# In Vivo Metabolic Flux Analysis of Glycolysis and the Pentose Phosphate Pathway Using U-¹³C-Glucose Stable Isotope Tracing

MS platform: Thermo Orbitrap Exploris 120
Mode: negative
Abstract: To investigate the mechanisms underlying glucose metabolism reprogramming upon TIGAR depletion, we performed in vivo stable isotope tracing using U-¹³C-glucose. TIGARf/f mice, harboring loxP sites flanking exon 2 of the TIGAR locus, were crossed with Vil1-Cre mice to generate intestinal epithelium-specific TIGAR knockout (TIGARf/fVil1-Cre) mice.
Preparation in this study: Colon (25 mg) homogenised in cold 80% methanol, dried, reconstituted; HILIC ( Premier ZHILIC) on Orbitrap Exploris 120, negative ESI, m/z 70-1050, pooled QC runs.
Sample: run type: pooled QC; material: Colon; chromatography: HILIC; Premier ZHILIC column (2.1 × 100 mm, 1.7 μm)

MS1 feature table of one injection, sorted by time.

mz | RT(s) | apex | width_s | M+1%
105.0193 | 266 | 2.9e5 | 4 | -
165.0405 | 266 | 1.4e6 | 6 | -
217.0030 | 266 | 1.0e6 | 15 | 8
87.0087 | 266 | 1.3e6 | 1 | -
228.0643 | 266 | 5.5e5 | 2 | 8
118.0510 | 267 | 1.9e6 | 2 | 5
73.0295 | 267 | 2.9e5 | 9 | -
161.0455 | 267 | 7.7e5 | 3 | 8
156.0278 | 267 | 5.7e5 | 1 | -
256.2363 | 267 | 2.7e5 | 19 | -
75.0088 | 267 | 1.3e6 | 2 | -
239.0772 | 267 | 7.3e5 | 4 | 11
178.0720 | 267 | 4.6e5 | 2 | -
215.0327 | 267 | 2.8e5 | 2 | -
101.0244 | 268 | 7.8e5 | 3 | -
156.0279 | 268 | 9.3e5 | 1 | -
250.9845 | 268 | 3.8e5 | 2 | -
171.0387 | 268 | 3.3e5 | 1 | -
112.9880 | 268 | 3.1e5 | 10 | -
175.0193 | 268 | 1.4e6 | 2 | -
265.9955 | 268 | 5.5e5 | 2 | -
187.0976 | 268 | 3.1e5 | 2 | -
189.9655 | 268 | 2.6e5 | 2 | -
204.9764 | 268 | 3.7e5 | 2 | -
620.3097 | 268 | 3.3e5 | 7 | 58
264.9975 | 268 | 2.9e5 | 2 | -
190.9635 | 268 | 2.6e5 | 2 | -
274.9501 | 269 | 1.9e6 | 4 | -
133.0143 | 269 | 1.6e6 | 5 | -
88.0404 | 269 | 6.2e5 | 4 | -
345.0873 | 269 | 5.1e5 | 3 | -
305.9766 | 269 | 2.7e5 | 1 | -
256.9395 | 269 | 1.2e6 | 4 | -
395.0207 | 269 | 4.8e5 | 4 | -
120.0316 | 269 | 2.9e5 | 2 | -
410.9948 | 269 | 2.7e5 | 1 | -
275.9500 | 269 | 2.6e5 | 1 | -
103.0037 | 269 | 5.1e5 | 6 | -
98.9491 | 269 | 3.3e5 | 3 | -
407.9743 | 269 | 3.2e5 | 3 | -
510.1827 | 269 | 6.0e5 | 2 | -
234.9915 | 269 | 5.7e5 | 5 | -
928.1925 | 269 | 4.0e5 | 2 | -
157.0142 | 269 | 3.7e5 | 3 | -
532.1646 | 269 | 3.5e5 | 4 | -
306.9743 | 269 | 3.5e5 | 2 | -
279.2330 | 269 | 2.8e5 | 15 | -
657.0448 | 269 | 2.7e5 | 2 | -
127.0037 | 270 | 2.1e6 | 4 | -
73.0295 | 270 | 1.8e6 | 4 | -
129.0194 | 270 | 1.7e6 | 9 | -
191.0197 | 270 | 1.5e6 | 4 | -
99.0088 | 270 | 1.0e6 | 6 | -
587.0268 | 270 | 1.0e6 | 2 | 23
421.0752 | 270 | 9.4e5 | 2 | -
769.0668 | 270 | 8.8e5 | 2 | 39
174.0171 | 270 | 8.6e5 | 6 | -
211.0014 | 270 | 3.2e5 | 4 | -
571.0528 | 270 | 2.1e6 | 2 | 20
72.9931 | 270 | 2.0e6 | 3 | -
389.0127 | 270 | 1.5e6 | 3 | 18
351.0568 | 270 | 1.5e6 | 3 | 12
201.0710 | 270 | 1.2e6 | 3 | -
181.0450 | 270 | 8.5e5 | 3 | -
443.0572 | 270 | 8.1e5 | 2 | -
131.0350 | 270 | 7.0e5 | 4 | -
178.0323 | 270 | 6.0e5 | 3 | -
203.0866 | 270 | 2.5e6 | 3 | -
377.0135 | 270 | 5.6e5 | 2 | -
152.9959 | 270 | 5.5e5 | 2 | -
641.0711 | 270 | 4.6e5 | 2 | -
605.9882 | 270 | 3.9e5 | 2 | -
265.1479 | 270 | 3.6e5 | 4 | -
147.0299 | 271 | 7.8e5 | 8 | -
730.1789 | 271 | 6.0e5 | 3 | -
378.0113 | 271 | 5.5e5 | 3 | -
791.0491 | 271 | 4.4e5 | 2 | -
305.0449 | 271 | 3.3e5 | 3 | -
117.0193 | 271 | 2.7e5 | 8 | -
576.0256 | 271 | 2.7e5 | 2 | -
145.0143 | 271 | 2.6e5 | 3 | -
785.0408 | 271 | 7.1e5 | 2 | 33
189.0040 | 271 | 4.2e5 | 4 | -
746.1525 | 271 | 3.2e5 | 2 | -
739.1036 | 271 | 2.9e5 | 2 | -
83.0138 | 271 | 7.4e5 | 4 | -
523.0827 | 271 | 5.1e5 | 2 | -
807.0223 | 271 | 3.7e5 | 2 | -
119.0170 | 271 | 3.2e5 | 4 | -
109.0407 | 271 | 1.1e6 | 2 | -
358.0463 | 271 | 7.3e5 | 3 | 31
541.0899 | 271 | 5.9e5 | 3 | -
343.0758 | 272 | 1.8e6 | 2 | -
146.0652 | 272 | 1.8e6 | 2 | -
175.0004 | 272 | 4.7e5 | 2 | -
245.9716 | 272 | 3.0e5 | 4 | -
243.9761 | 272 | 6.1e5 | 5 | -
695.1518 | 272 | 3.0e5 | 1 | -
511.1269 | 272 | 3.0e5 | 2 | -
173.0091 | 272 | 1.3e6 | 1 | -
481.1640 | 272 | 1.0e6 | 2 | 27
497.1378 | 272 | 3.1e5 | 3 | -
128.0353 | 272 | 1.6e6 | 4 | -
168.9893 | 272 | 5.3e5 | 22 | -
493.1196 | 272 | 2.9e5 | 3 | -
71.0139 | 273 | 2.3e6 | 2 | -
142.9986 | 273 | 2.3e6 | 3 | 7
109.0408 | 273 | 8.9e5 | 2 | -
395.1160 | 273 | 4.0e5 | 3 | 15
173.0092 | 273 | 2.0e6 | 2 | 6
329.0869 | 273 | 1.2e6 | 3 | -
494.1174 | 273 | 5.9e5 | 2 | 12
257.0780 | 273 | 3.9e5 | 2 | -
563.1671 | 273 | 2.8e5 | 2 | 30
487.1781 | 273 | 4.9e5 | 3 | 27
124.0074 | 273 | 4.0e5 | 2 | -
319.0783 | 273 | 3.9e5 | 2 | 17
203.0205 | 273 | 2.8e5 | 3 | -
87.0087 | 274 | 1.5e6 | 5 | -
244.9740 | 274 | 5.0e5 | 6 | 10
167.0438 | 274 | 4.9e5 | 3 | -
348.0484 | 274 | 4.7e5 | 3 | 15
441.2031 | 274 | 3.7e5 | 15 | -
262.0005 | 274 | 2.8e5 | 4 | -
118.0510 | 274 | 2.7e5 | 2 | -
135.0299 | 274 | 2.3e6 | 2 | -
230.0394 | 274 | 4.8e5 | 3 | 6
227.0649 | 274 | 1.5e6 | 4 | 10
116.9286 | 274 | 1.0e6 | 3 | -
226.9964 | 274 | 3.6e5 | 3 | -
112.0517 | 275 | 1.1e6 | 3 | -
88.0404 | 275 | 5.1e5 | 2 | -
806.1320 | 275 | 2.6e5 | 2 | 32
361.0907 | 275 | 1.0e6 | 2 | 13
118.0510 | 275 | 4.7e5 | 1 | -
171.0064 | 275 | 4.3e5 | 1 | -
234.9758 | 276 | 1.9e6 | 11 | -
784.1499 | 276 | 1.2e6 | 4 | 35
444.1723 | 276 | 4.7e5 | 2 | 19
321.0828 | 276 | 7.3e5 | 4 | 14
659.2673 | 276 | 3.2e5 | 3 | 27
402.1646 | 276 | 2.6e6 | 3 | -
128.0353 | 276 | 6.3e5 | 4 | -
286.1021 | 276 | 3.4e5 | 3 | -
163.0612 | 276 | 2.8e5 | 3 | -
191.0197 | 277 | 9.6e5 | 2 | -
118.0510 | 277 | 9.2e5 | 4 | -
277.1405 | 277 | 8.4e5 | 3 | 10
175.0724 | 277 | 3.5e5 | 3 | -
129.0193 | 277 | 1.4e6 | 5 | -
133.0143 | 277 | 8.9e5 | 5 | -
655.2226 | 277 | 8.4e5 | 4 | 22
398.1197 | 277 | 8.2e5 | 5 | 20
259.0129 | 277 | 7.3e5 | 3 | -
912.3251 | 277 | 6.9e5 | 4 | 36
168.0778 | 277 | 4.7e5 | 4 | -
177.0405 | 277 | 4.4e5 | 5 | -
124.0074 | 277 | 4.4e5 | 9 | -
671.1966 | 277 | 3.7e5 | 4 | -
492.0786 | 277 | 3.0e5 | 4 | 42
85.0043 | 277 | 2.7e5 | 10 | -
131.0462 | 277 | 1.4e6 | 1 | -
403.1681 | 277 | 5.1e5 | 3 | 19
348.0871 | 277 | 3.9e5 | 3 | -
331.1277 | 277 | 3.8e5 | 4 | -
203.0822 | 277 | 3.1e5 | 4 | -
648.6742 | 277 | 3.0e5 | 2 | 53
428.1091 | 277 | 1.6e6 | 2 | 15
168.0431 | 277 | 1.4e6 | 3 | 7
152.9958 | 277 | 1.1e6 | 4 | -
113.0356 | 277 | 7.4e5 | 1 | -
243.0770 | 277 | 6.2e5 | 4 | -
832.3015 | 277 | 5.7e5 | 4 | 25
375.1538 | 277 | 3.7e5 | 2 | -
520.1227 | 277 | 3.3e5 | 3 | 35
319.0913 | 277 | 2.7e5 | 2 | -
256.0955 | 277 | 2.7e5 | 2 | -
317.1142 | 277 | 2.6e5 | 3 | -
171.0064 | 278 | 1.4e6 | 3 | -
299.1017 | 278 | 9.2e5 | 3 | 17
257.0431 | 278 | 8.4e5 | 3 | 11
770.3014 | 278 | 5.2e5 | 4 | 31
499.1827 | 278 | 3.9e5 | 3 | 18
202.0788 | 278 | 1.9e6 | 4 | -
78.9590 | 278 | 1.0e6 | 4 | -
78.9582 | 278 | 3.8e5 | 3 | -
302.1010 | 278 | 3.5e5 | 3 | -
92.2587 | 278 | 2.7e5 | 3 | -
389.1524 | 278 | 2.6e5 | 3 | -
87.0087 | 278 | 1.1e6 | 2 | -
203.0866 | 278 | 9.8e5 | 4 | -
201.0710 | 278 | 5.5e5 | 4 | 21
292.0722 | 278 | 2.7e5 | 5 | -
147.0299 | 278 | 1.5e6 | 4 | -
75.0087 | 278 | 1.4e6 | 5 | -
88.0404 | 278 | 5.6e5 | 6 | -
388.1490 | 279 | 1.9e6 | 3 | -
129.0193 | 279 | 1.3e6 | 2 | -
114.0197 | 279 | 1.2e6 | 2 | -
305.1355 | 279 | 1.2e6 | 5 | 13
228.0642 | 279 | 3.6e5 | 2 | -
245.1143 | 279 | 3.5e5 | 6 | -
141.0169 | 279 | 2.4e6 | 6 | -
113.0357 | 279 | 2.2e6 | 4 | 4
133.0143 | 279 | 1.2e6 | 3 | -
307.0671 | 279 | 1.2e6 | 3 | 17
99.0088 | 279 | 5.5e5 | 6 | -
102.0561 | 279 | 4.4e5 | 3 | -
95.0251 | 279 | 3.9e5 | 4 | -
115.0037 | 279 | 1.2e6 | 4 | -
433.0552 | 279 | 2.9e5 | 5 | -
191.0673 | 279 | 2.8e5 | 2 | -
299.0969 | 279 | 4.0e5 | 4 | 20
196.0285 | 279 | 3.7e5 | 2 | -
245.0755 | 279 | 3.4e5 | 3 | -
272.0864 | 280 | 1.4e6 | 3 | 9
129.0194 | 280 | 1.3e6 | 1 | -
285.0816 | 280 | 7.7e5 | 4 | 11
142.9986 | 280 | 7.7e5 | 4 | -
187.1088 | 280 | 5.0e5 | 4 | 9
186.0384 | 281 | 5.1e5 | 4 | -
265.9954 | 281 | 3.4e5 | 3 | -
87.0087 | 282 | 2.2e6 | 2 | -
99.0088 | 282 | 6.8e5 | 1 | -
191.9838 | 282 | 4.0e5 | 10 | -
116.9286 | 282 | 1.2e6 | 1 | -
191.0197 | 282 | 1.4e6 | 6 | -
75.0087 | 282 | 7.3e5 | 2 | -
71.0138 | 282 | 6.7e5 | 3 | -
111.0088 | 282 | 5.9e5 | 2 | -
170.0458 | 283 | 7.2e5 | 1 | -
83.0138 | 283 | 5.4e5 | 2 | -
73.0295 | 283 | 4.8e5 | 1 | -
166.9750 | 283 | 3.0e5 | 1 | -
446.1515 | 283 | 1.2e6 | 4 | 19
473.1624 | 283 | 3.8e5 | 4 | 21
99.0087 | 283 | 1.9e6 | 1 | -
145.0618 | 283 | 1.3e6 | 1 | -
377.0855 | 284 | 9.7e5 | 2 | 17
112.0517 | 284 | 9.7e5 | 4 | -
526.1079 | 284 | 3.0e5 | 2 | -
75.0088 | 284 | 2.2e6 | 3 | -
115.0037 | 284 | 1.3e6 | 4 | 8
162.0488 | 284 | 1.2e6 | 1 | -
408.1623 | 284 | 9.9e5 | 2 | -
341.0295 | 284 | 9.3e5 | 2 | 12
133.0143 | 284 | 8.7e5 | 4 | -
166.9751 | 284 | 6.8e5 | 2 | -
341.1088 | 284 | 4.5e5 | 5 | 25
71.0138 | 284 | 2.6e6 | 2 | -
96.9696 | 284 | 2.1e6 | 2 | -
159.0299 | 284 | 2.0e6 | 1 | 10
327.0868 | 284 | 1.6e6 | 2 | -
98.0611 | 284 | 1.3e6 | 2 | -
265.1479 | 284 | 1.2e6 | 3 | -
311.1090 | 284 | 1.1e6 | 2 | -
78.9590 | 284 | 7.8e5 | 2 | -
199.0013 | 284 | 6.4e5 | 2 | -
390.1017 | 284 | 5.6e5 | 3 | -
160.0615 | 284 | 5.3e5 | 2 | -
72.9931 | 284 | 5.0e5 | 4 | -
117.9287 | 284 | 4.1e5 | 4 | -
100.0404 | 284 | 4.0e5 | 1 | -
305.0448 | 284 | 2.7e5 | 3 | -
182.0662 | 284 | 2.6e5 | 3 | -
125.0244 | 285 | 1.8e6 | 1 | -
309.0970 | 285 | 3.9e5 | 2 | -
142.0510 | 285 | 3.3e5 | 1 | -
105.0193 | 285 | 3.3e5 | 4 | -
163.0249 | 285 | 2.8e5 | 5 | -
166.0544 | 285 | 2.7e5 | 3 | -
113.0357 | 285 | 2.5e6 | 2 | -
284.0987 | 285 | 1.1e6 | 2 | -
232.0939 | 285 | 7.2e5 | 2 | -
72.0091 | 285 | 5.2e5 | 3 | -
286.0697 | 285 | 5.1e5 | 2 | -
169.0118 | 285 | 3.1e5 | 3 | -
486.9990 | 285 | 3.1e5 | 3 | -
141.0189 | 285 | 2.3e6 | 1 | -
178.0721 | 285 | 1.5e6 | 4 | 17
118.0510 | 285 | 1.5e6 | 2 | -
73.0295 | 285 | 1.2e6 | 4 | -
359.1194 | 285 | 1.2e6 | 2 | -
114.0197 | 285 | 1.2e6 | 3 | -
97.0295 | 285 | 9.8e5 | 2 | -
113.0244 | 285 | 5.5e5 | 3 | -
127.0513 | 285 | 5.5e5 | 3 | -
173.0932 | 285 | 5.0e5 | 3 | -
321.0494 | 285 | 4.8e5 | 2 | -
128.0353 | 285 | 4.6e5 | 3 | -
168.0778 | 285 | 4.6e5 | 3 | -
143.0350 | 285 | 4.5e5 | 4 | -
244.1303 | 285 | 4.2e5 | 2 | -
95.0251 | 285 | 4.1e5 | 3 | -
81.0346 | 285 | 3.2e5 | 2 | -
256.2363 | 285 | 2.9e5 | 43 | -
126.0032 | 285 | 2.8e5 | 3 | -
366.1089 | 285 | 2.7e5 | 2 | -
258.1095 | 285 | 2.7e5 | 2 | -
298.0238 | 285 | 1.2e6 | 3 | -
367.1054 | 285 | 1.1e6 | 3 | -
253.0565 | 285 | 8.0e5 | 4 | -
237.0915 | 285 | 7.5e5 | 3 | -
449.1888 | 285 | 7.0e5 | 2 | -
278.9814 | 285 | 4.2e5 | 6 | -
306.0766 | 285 | 4.1e5 | 2 | -
523.2254 | 285 | 3.8e5 | 2 | -
221.0123 | 285 | 3.5e5 | 2 | -
293.1756 | 285 | 3.3e5 | 3 | -
209.0667 | 285 | 3.1e5 | 3 | -
294.9970 | 285 | 3.1e5 | 3 | -
293.1797 | 285 | 2.9e5 | 3 | -
295.9948 | 286 | 2.0e6 | 4 | 11
217.0030 | 286 | 1.2e6 | 5 | -
250.1231 | 286 | 6.6e5 | 2 | -
225.0616 | 286 | 6.0e5 | 3 | -
152.9959 | 286 | 4.9e5 | 2 | -
222.0619 | 286 | 4.6e5 | 3 | -
217.1194 | 286 | 3.9e5 | 2 | -
286.0603 | 286 | 3.3e5 | 2 | -
79.9573 | 286 | 3.1e5 | 2 | -
203.0866 | 286 | 1.7e6 | 3 | -
201.0710 | 286 | 8.0e5 | 2 | 23
88.0404 | 286 | 4.9e5 | 6 | -
193.0353 | 286 | 3.8e5 | 4 | -
132.0496 | 286 | 3.7e5 | 3 | -
168.9893 | 286 | 6.4e5 | 7 | -
102.0277 | 286 | 2.6e5 | 4 | -
75.0088 | 287 | 2.0e6 | 1 | -
417.5712 | 287 | 5.3e5 | 2 | -
140.0118 | 287 | 2.9e5 | 2 | -
337.0778 | 287 | 2.8e5 | 3 | -
234.9758 | 287 | 2.4e6 | 4 | -
241.0119 | 287 | 4.2e5 | 3 | -
274.1773 | 287 | 2.2e6 | 3 | 13
261.0286 | 287 | 1.8e6 | 2 | 7
135.0299 | 287 | 1.8e6 | 2 | -
71.0139 | 288 | 9.2e5 | 3 | -
112.0517 | 288 | 7.5e5 | 3 | -
85.0295 | 288 | 6.1e5 | 2 | -
116.9286 | 290 | 1.9e6 | 2 | -
194.9058 | 290 | 1.1e6 | 3 | -
74.0247 | 290 | 3.4e5 | 1 | -
168.9894 | 291 | 4.3e5 | 6 | -
87.0087 | 292 | 2.3e6 | 1 | -
99.0088 | 292 | 1.1e6 | 4 | -
217.0030 | 292 | 9.9e5 | 14 | -
135.0299 | 292 | 8.9e5 | 3 | -
85.0295 | 292 | 8.0e5 | 3 | -
89.0244 | 292 | 1.3e6 | 10 | -
101.0244 | 292 | 8.8e5 | 2 | -
320.0922 | 292 | 3.7e5 | 3 | 16
264.1089 | 292 | 3.5e5 | 3 | 13
165.0405 | 292 | 2.0e6 | 4 | -
161.0456 | 292 | 1.2e6 | 3 | 8
175.0248 | 292 | 8.2e5 | 7 | -
71.0139 | 292 | 8.1e5 | 4 | -
75.0088 | 292 | 5.8e5 | 4 | -
278.9814 | 292 | 4.6e5 | 3 | 7
124.0074 | 292 | 4.4e5 | 2 | -
104.0353 | 292 | 3.6e5 | 3 | -
321.1304 | 292 | 3.0e5 | 4 | 13
141.0170 | 293 | 2.0e6 | 11 | -
215.0328 | 293 | 1.6e6 | 3 | 7
295.9948 | 293 | 4.9e5 | 3 | 7
131.0462 | 293 | 3.5e5 | 3 | -
74.0247 | 293 | 3.4e5 | 2 | -
115.0037 | 293 | 3.3e5 | 8 | -
101.0244 | 293 | 9.0e5 | 2 | -
88.0404 | 293 | 3.1e5 | 1 | -
116.9286 | 294 | 2.0e6 | 3 | -
99.0088 | 294 | 8.7e5 | 4 | -
191.9838 | 294 | 4.4e5 | 5 | 8
112.0517 | 294 | 6.5e5 | 2 | -
194.9058 | 295 | 1.6e6 | 4 | -
256.0915 | 296 | 4.1e5 | 5 | 11
291.0272 | 296 | 3.1e5 | 5 | -
337.0777 | 297 | 1.3e6 | 2 | 16
131.0826 | 297 | 2.0e6 | 3 | 7
174.0884 | 297 | 1.3e6 | 4 | 8
594.0620 | 297 | 2.2e6 | 3 | 19
286.0602 | 297 | 1.5e6 | 2 | 10
610.0358 | 297 | 9.4e5 | 3 | 18
166.0179 | 297 | 7.3e5 | 2 | 7
165.0405 | 297 | 6.9e5 | 4 | -
88.0404 | 297 | 3.5e5 | 6 | -
195.0510 | 298 | 2.7e6 | 7 | -
298.0239 | 298 | 2.2e6 | 4 | -
134.8947 | 298 | 7.4e5 | 5 | -
628.9976 | 298 | 6.3e5 | 2 | 24
246.9918 | 298 | 4.8e5 | 2 | 9
676.0651 | 298 | 2.8e5 | 3 | 20
116.9286 | 298 | 2.4e6 | 5 | -
378.1042 | 298 | 1.3e6 | 2 | 16
87.0087 | 298 | 1.1e6 | 2 | -
112.0517 | 298 | 6.8e5 | 3 | -
348.0870 | 298 | 4.9e5 | 2 | 14
627.9996 | 298 | 2.9e5 | 3 | -
316.0344 | 298 | 2.7e5 | 3 | -
378.0976 | 298 | 1.4e6 | 3 | 16
